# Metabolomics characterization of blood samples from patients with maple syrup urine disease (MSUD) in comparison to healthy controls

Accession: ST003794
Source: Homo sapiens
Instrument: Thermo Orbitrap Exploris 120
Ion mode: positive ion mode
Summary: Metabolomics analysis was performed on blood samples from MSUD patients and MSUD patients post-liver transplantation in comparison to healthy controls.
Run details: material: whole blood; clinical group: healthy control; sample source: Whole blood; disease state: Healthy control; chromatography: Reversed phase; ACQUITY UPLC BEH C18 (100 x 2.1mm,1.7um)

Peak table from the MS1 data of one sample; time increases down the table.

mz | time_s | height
311.3057 | 144 | 4.2e5
666.4345 | 144 | 1.4e5
420.3321 | 144 | 1.3e5
448.3631 | 144 | 1.1e5
425.2874 | 144 | 1.0e5
343.2857 | 144 | 4.1e5
584.2045 | 145 | 1.4e5
450.3791 | 145 | 4.7e5
610.1843 | 145 | 2.0e5
300.2897 | 145 | 1.6e5
371.1012 | 146 | 5.2e5
282.1362 | 146 | 2.2e5
575.1052 | 146 | 1.6e5
587.3133 | 146 | 1.3e5
431.1834 | 146 | 1.2e5
478.4102 | 146 | 1.2e5
582.2074 | 146 | 5.1e5
746.5638 | 146 | 3.6e5
378.2327 | 146 | 2.8e5
559.1314 | 146 | 2.2e5
563.2655 | 146 | 1.9e5
790.5910 | 146 | 1.8e5
537.1499 | 146 | 1.7e5
379.2248 | 146 | 1.4e5
612.3249 | 146 | 1.2e5
649.4366 | 146 | 1.1e5
744.5909 | 146 | 1.8e5
81.0529 | 146 | 1.5e5
675.5439 | 146 | 5.9e5
377.2291 | 147 | 1.5e6
810.6018 | 147 | 1.4e6
658.5105 | 147 | 1.1e6
701.5597 | 147 | 9.0e5
702.5368 | 147 | 5.9e5
756.5536 | 147 | 3.7e5
689.5596 | 147 | 3.0e5
399.2110 | 147 | 3.0e5
575.4131 | 147 | 2.4e5
547.3601 | 147 | 2.4e5
772.5855 | 147 | 2.4e5
